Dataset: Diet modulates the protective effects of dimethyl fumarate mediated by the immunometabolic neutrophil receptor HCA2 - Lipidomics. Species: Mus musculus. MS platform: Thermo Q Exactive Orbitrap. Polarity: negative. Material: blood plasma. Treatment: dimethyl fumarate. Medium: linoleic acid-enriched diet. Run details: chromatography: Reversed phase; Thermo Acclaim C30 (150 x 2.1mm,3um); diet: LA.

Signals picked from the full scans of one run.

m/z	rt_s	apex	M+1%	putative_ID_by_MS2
1485.821	72	1.9e6	73
1441.795	72	1.7e6	67
1397.769	72	1.6e6	62
1353.743	72	1.4e6	64
1530.849	72	1.4e6	-
1309.717	72	1.4e6	60
269.087	78	2.0e6	-
335.047	83	8.1e6	-
357.029	83	5.9e6	-
351.012	83	4.7e6	14
373.003	83	2.7e6	-
351.021	83	2.6e6	-
329.030	85	1.1e7	12
313.065	85	1.0e7	11
329.039	85	1.8e6	-
605.156	85	1.3e6	-
273.073	85	1.3e6	-
665.087	85	1.1e6	-
398.101	85	1.1e6	-
291.083	88	2.2e7	12	EDTA, C10H16N2O8 [M-H]-
514.284	88	4.2e6	35
279.127	91	3.1e6	-	C12H23O5S-
315.127	94	3.3e6	15
329.233	94	2.8e6	21
300.005	94	1.3e6	-
341.999	94	1.2e6	13
343.994	96	1.7e7	13
407.280	96	3.4e6	28
498.289	96	2.6e6	33
315.041	96	1.2e6	-
329.046	98	2.0e6	10
484.268	108	5.3e6	26	LPC 12:0, C20H42NO7P [M+HCOO]-
424.247	108	1.0e6	22
265.148	118	1.9e6	11	C12H26O4S [M-H]-
311.168	136	1.3e6	20
512.299	139	2.6e7	26
619.288	139	1.4e7	35	LPI 20:4, C29H49O12P [M-H]-
452.278	139	5.0e6	24
562.314	139	4.3e6	27	LPC 18:3, C26H48NO7P [M+HCOO]-
502.293	139	1.5e6	30	C25H45NO7P-
391.285	142	1.5e6	17
595.288	145	1.3e6	-	LPI 18:2, C27H49O12P [M-H]-
538.314	147	3.5e7	27
612.330	147	2.9e7	36	LPC 22:6, C30H50NO7P [M+HCOO]-
552.309	147	1.9e7	32	C29H47NO7P-
478.293	147	9.3e6	24	C23H45NO7P-
1105.645	147	2.1e6	-
1031.631	147	1.3e6	55
1057.646	150	3.2e6	51
1155.661	150	1.9e6	83
1131.661	152	8.1e6	59
524.277	152	4.7e6	28	LPE 22:6, C27H44NO7P [M-H]-
1081.646	152	3.0e6	49
656.317	152	1.1e6	-	C30H52NNaO11P-
1199.646	152	1.0e6	-
588.330	155	1.0e8	31	LPC 20:4, C28H50NO7P [M+HCOO]-
528.308	155	5.7e7	28	C27H47NO7P-
303.232	155	3.9e6	33
582.283	155	2.6e6	37
1175.647	155	1.8e6	-
1043.610	155	1.2e6	-
1107.661	157	2.3e7	68
500.277	157	1.4e7	33
1626.989	157	5.0e6	88
578.345	157	3.1e6	25
564.329	159	2.6e8	30	C26H50NO7P [M+HCOO]-
504.309	159	1.2e8	28	C25H47NO7P-
1083.661	159	3.8e7	62
608.356	159	2.9e6	37
1019.610	159	2.7e6	55
325.184	159	2.3e6	-
279.232	162	9.8e6	20
558.282	162	8.5e6	25
1602.991	162	7.6e6	99
2122.311	162	2.7e6	94
526.313	162	2.6e6	-
1670.979	162	1.5e6	78
476.277	164	1.2e7	26	LPE 18:2, C23H44NO7P [M-H]-
1151.647	164	2.4e6	66
995.609	164	2.1e6	56
632.317	164	2.0e6	35	C28H52NNaO11P-
534.282	165	6.1e6	28
571.287	167	2.7e6	21	LPI 16:0, C25H49O12P [M-H]-
552.329	169	2.5e6	31
492.309	169	1.1e6	-
621.303	171	3.7e6	31	LPI 20:3, C29H51O12P [M-H]-
1059.661	174	1.5e6	45
590.345	176	4.4e7	32	LPC 20:3, C28H52NO7P [M+HCOO]-
530.324	176	2.9e7	30
614.345	176	1.8e7	38	LPC 22:5, C30H52NO7P [M+HCOO]-
554.324	176	1.4e7	31
597.303	176	2.8e6	34	LPI 18:1, C27H51O12P [M-H]-
305.248	176	2.1e6	27
1110.677	176	1.7e6	-
1135.692	176	1.6e6	74
1159.693	176	1.3e6	-
526.293	183	1.9e6	-	LPE 22:5, C27H46NO7P [M-H]-
540.329	188	3.2e8	29
480.308	188	1.1e8	26
1035.661	188	6.6e7	51
1530.991	188	1.3e7	77
1085.677	188	9.0e6	66
1557.006	188	6.0e6	88
255.232	188	4.6e6	18
2027.320	188	4.0e6	61
584.355	188	3.3e6	-	C27H55NO10P-
554.345	188	3.0e6	28
2052.331	188	2.5e6	76
1103.649	188	2.4e6	-
1581.005	188	2.3e6	128
608.317	190	1.5e6	-
1061.677	192	2.8e7	54
1111.693	192	3.7e6	57
1068.721	192	2.8e6	60
947.610	192	2.0e6	-
616.361	192	1.5e6	-	LPC 22:4, C30H54NO7P [M+HCOO]-
2078.345	192	1.3e6	116
1129.663	192	1.2e6	78
452.277	195	9.3e6	24
510.282	195	6.0e6	23
1583.020	195	5.5e6	78
572.382	195	1.4e6	-
566.345	196	2.8e8	30	C26H52NO7P [M+HCOO]-
506.324	196	1.5e8	29
1087.692	196	4.8e7	62
573.389	196	1.7e7	31
281.248	196	1.2e7	20
513.368	196	1.1e7	33
1094.736	196	6.0e6	53
2130.379	196	3.5e6	98
610.371	196	2.6e6	-
580.360	196	2.3e6	47
973.625	196	2.2e6	49
502.293	196	1.8e6	-
2104.369	196	1.7e6	-
1617.087	196	1.7e6	-
1609.037	199	9.2e6	99
1677.027	199	1.6e6	101
2199.365	199	1.2e6	-
560.298	199	1.2e6	-
556.317	199	1.1e6	-
1155.679	201	3.0e6	65
634.332	201	2.8e6	31
999.641	201	2.7e6	45
1006.684	201	1.9e6	-
473.281	201	1.3e6	42
478.293	203	1.2e7	27
485.337	203	6.8e6	27
536.298	203	6.0e6	24
543.342	203	3.5e6	30
1223.665	203	1.0e6	66
592.361	210	7.5e6	32	LPC 20:2, C28H54NO7P [M+HCOO]-
532.340	210	5.8e6	31
655.421	210	3.8e6	39
466.330	216	2.9e6	25	C23H49NO6P-
526.351	216	2.3e6	31	C25H53NO8P-
554.346	218	3.3e6	29
494.325	218	1.6e6	29	C24H49NO7P-
660.168	221	3.0e6	42
570.172	221	2.0e6	39
602.162	221	1.2e6	33
599.320	224	1.3e7	29	LPI 18:0, C27H53O12P [M-H]-
492.346	224	1.6e6	28
552.367	224	1.2e6	36
1227.699	237	2.2e6	-
1159.712	239	5.4e6	68
1683.075	239	3.8e6	90
2138.443	239	3.4e6	137
612.388	239	2.3e6	34
2206.430	239	2.1e6	117
2661.795	239	1.5e6	134
568.314	239	1.5e6	-
1751.061	239	1.3e6	77
2274.414	239	1.1e6	114
568.361	242	2.3e8	31
508.340	242	1.4e8	29
1091.725	242	4.3e7	58
1615.085	242	1.1e7	85
283.264	242	1.0e7	19
582.377	242	2.0e6	29
538.314	243	9.4e6	30
594.377	243	8.8e6	31
534.356	243	6.6e6	25
636.349	243	3.6e6	33
1117.740	243	2.5e6	51
1641.103	243	1.1e6	84
480.309	245	1.7e7	27
1003.673	245	2.7e6	59
1228.701	245	1.1e6	-
704.337	247	1.2e6	31
522.358	262	1.0e6	29	C26H53NO7P-
708.490	288	1.5e6	45
596.395	290	1.3e6	32	LPC 20:0, C28H58NO7P [M+HCOO]-
536.373	290	1.0e6	31	C27H55NO7P-
666.437	292	1.8e6	38	PC 24:0, C32H64NO8P [M+HCOO]-
1314.717	300	1.7e6	73
533.292	301	4.6e6	33
931.617	301	2.8e6	70
343.995	301	2.0e6	14
601.280	301	1.4e6	37
